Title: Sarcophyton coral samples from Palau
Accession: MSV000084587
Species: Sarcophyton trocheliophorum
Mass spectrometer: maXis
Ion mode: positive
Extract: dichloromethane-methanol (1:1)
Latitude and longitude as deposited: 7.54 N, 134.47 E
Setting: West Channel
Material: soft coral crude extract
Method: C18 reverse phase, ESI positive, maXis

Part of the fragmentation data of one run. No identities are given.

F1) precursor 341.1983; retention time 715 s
111.058 5
145.076 7
205.990 4
271.146 4
273.130 5
339.139 7
339.186 11
341.197 100

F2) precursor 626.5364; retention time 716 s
84.995 15
97.071 2
99.013 25
107.057 3
119.059 2
144.075 2
158.092 2
158.946 3
210.176 2
219.081 6
226.931 2
235.113 2
245.096 4
249.143 2
265.086 2
282.219 2
311.209 10
312.210 6
321.319 3
356.341 4
606.616 2
607.607 2
623.031 13
623.535 3
624.034 4
624.536 5
624.637 3
626.538 100

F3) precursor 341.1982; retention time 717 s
339.143 6
339.176 10
341.198 100

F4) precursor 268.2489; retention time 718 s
83.050 19
97.071 11
102.099 10
111.087 21
126.099 9
142.136 10
156.155 10
186.201 89
226.235 100
227.238 22
228.097 9
268.249 20

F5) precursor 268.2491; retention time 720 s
69.030 11
83.051 8
109.071 8
114.092 9
121.077 9
137.109 10
186.201 72
187.208 9
226.236 100
250.134 7
268.247 18

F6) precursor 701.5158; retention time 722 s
293.123 94
294.128 16
699.543 5
701.513 100

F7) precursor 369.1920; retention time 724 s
123.017 7
151.090 5
165.028 7
181.057 7
183.076 7
193.060 8
197.112 7
237.090 7
255.112 6
309.123 6
309.164 6
337.158 5
367.159 8
367.196 12
369.193 100

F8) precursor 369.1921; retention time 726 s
101.040 8
184.866 6
197.090 6
209.057 7
220.082 6
237.090 11
266.982 8
282.306 6
309.159 9
367.169 9
369.194 100

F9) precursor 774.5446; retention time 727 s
104.078 25
120.937 35
132.075 20
133.074 4
145.973 12
163.985 78
175.124 4
184.053 46
185.056 4
307.287 23
308.288 10
389.259 5
414.269 8
427.254 4
445.264 5
463.217 26
464.223 6
611.542 20
633.521 41
634.525 16
635.524 4
731.501 100
732.504 47
733.512 7
734.496 4
771.607 19
772.576 72
774.548 99

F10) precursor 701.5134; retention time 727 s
293.122 100
294.128 27
317.158 12
444.306 5
699.538 14
701.512 98

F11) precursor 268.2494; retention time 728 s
69.032 5
83.051 20
86.064 8
93.039 5
128.119 8
142.139 7
184.185 8
186.200 55
187.085 6
187.199 6
226.235 100
227.243 12
266.152 9
268.248 17

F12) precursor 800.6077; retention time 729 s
104.076 15
105.080 2
132.075 7
167.957 3
184.052 40
185.054 4
361.266 2
371.248 4
472.352 2
738.557 2
796.526 5
797.530 32
797.644 13
798.530 14
798.642 8
800.607 100

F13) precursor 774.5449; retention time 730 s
104.077 9
120.938 23
135.089 4
145.972 5
163.985 55
176.970 4
184.052 100
185.056 10
203.160 4
307.288 15
427.251 4
463.219 17
611.538 10
612.545 7
633.524 32
634.525 16
651.537 7
731.500 82
732.506 43
733.511 10
771.622 7
772.577 36
774.546 73

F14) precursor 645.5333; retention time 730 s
121.073 5
135.090 5
256.250 5
262.238 26
263.242 6
264.254 77
265.257 17
280.250 31
281.253 8
500.480 39
501.484 15
502.495 100
503.499 37
504.505 6
518.490 40
519.494 17
520.506 97
521.510 42
522.513 9
627.521 4

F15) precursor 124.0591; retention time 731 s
65.997 3
83.027 26
84.026 6
107.030 10
108.040 5
124.059 100

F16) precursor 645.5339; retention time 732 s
95.054 5
97.070 5
109.072 4
121.072 5
126.004 5
135.090 4
256.249 5
262.238 28
263.243 6
264.254 88
265.257 18
280.250 39
281.253 6
500.480 40
501.481 15
502.495 100
503.498 39
504.504 7
518.491 38
519.493 14
520.506 96
521.509 38
522.515 6
627.523 5

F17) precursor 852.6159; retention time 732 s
85.068 9
99.085 4
158.940 8
184.052 37
226.935 27
242.911 4
253.271 4
310.917 5
362.916 5
378.906 8
425.294 6
428.309 9
430.906 5
582.871 4
665.593 7
667.603 100
668.606 59
669.609 9

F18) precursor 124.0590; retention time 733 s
83.027 32
107.031 14
108.030 5
108.049 5
122.068 10
124.059 100

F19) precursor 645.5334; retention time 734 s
121.073 5
126.003 4
256.249 6
262.238 38
263.242 8
264.254 75
265.257 14
280.250 45
281.253 9
500.479 57
501.482 22
502.495 98
503.499 36
504.501 6
518.491 56
519.492 17
520.506 100
521.509 41
522.512 7
627.523 4

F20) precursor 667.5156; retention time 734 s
129.975 25
147.988 100
539.519 7
540.473 41
541.475 15
542.488 57
543.494 27
558.484 39
559.490 15
560.499 67
561.506 35
562.507 7
622.030 7
665.500 37
667.515 70

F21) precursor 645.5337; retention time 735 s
95.053 6
109.071 4
121.073 5
126.003 4
135.090 5
256.247 7
262.238 46
263.242 9
264.253 90
265.257 17
280.250 53
281.254 10
282.262 5
500.479 58
501.482 23
502.495 100
503.499 37
504.501 6
518.491 61
519.493 21
520.506 100
521.509 37
522.513 9
627.525 7

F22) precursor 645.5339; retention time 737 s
97.069 4
256.248 5
262.238 43
263.241 9
264.254 64
265.257 17
280.250 44
281.253 8
500.479 63
501.481 22
502.494 94
503.499 37
504.501 6
518.491 66
519.494 30
520.506 100
521.508 34
522.514 11
627.516 4

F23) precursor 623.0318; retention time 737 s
269.922 4
331.944 7
351.948 5
393.963 19
395.957 4
413.969 12
415.965 10
455.982 17
457.980 5
475.991 20
477.986 29
540.004 81
541.006 10
558.016 25
623.032 100

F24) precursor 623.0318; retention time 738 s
269.921 4
287.934 4
289.929 8
290.916 4
291.927 4
329.947 4
331.943 11
351.951 7
353.947 4
373.955 4
393.963 19
413.969 11
415.966 11
455.984 15
457.978 5
475.990 16
477.985 32
478.979 5
540.004 84
541.006 9
558.016 27
559.017 4
623.032 100

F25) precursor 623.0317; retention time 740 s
269.921 4
289.930 5
291.926 3
331.942 9
351.952 7
353.947 4
373.954 4
393.964 17
413.969 10
415.967 10
455.981 13
457.980 6
475.990 16
477.986 27
540.004 72
541.008 10
558.014 26
623.032 100

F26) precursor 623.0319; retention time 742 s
269.924 4
289.931 7
331.944 11
351.949 5
393.964 20
413.972 13
415.966 11
455.982 17
457.978 5
475.989 19
477.985 34
478.979 5
540.004 86
541.006 9
558.014 27
623.032 100

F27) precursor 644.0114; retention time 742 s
95.054 22
121.071 13
214.897 28
230.873 11
232.912 16
250.923 22
262.239 58
263.236 12
264.254 79
265.257 13
266.899 14
280.250 30
318.869 13
325.202 18
339.179 14
341.202 28
357.139 12
500.481 88
501.488 34
502.493 100
503.490 19
518.488 69
519.492 38
520.507 88
521.507 34
640.546 15
641.557 11
644.012 56

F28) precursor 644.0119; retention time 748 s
126.005 6
230.872 13
262.236 6
264.253 14
266.892 6
280.254 7
318.780 6
323.190 12
325.202 48
326.206 14
327.220 21
329.197 5
338.844 6
339.184 21
340.184 6
341.196 37
342.202 16
357.191 8
393.128 8
485.540 6
500.478 11
501.484 7
502.492 13
518.491 9
520.502 11
521.502 5
560.766 6
644.009 100
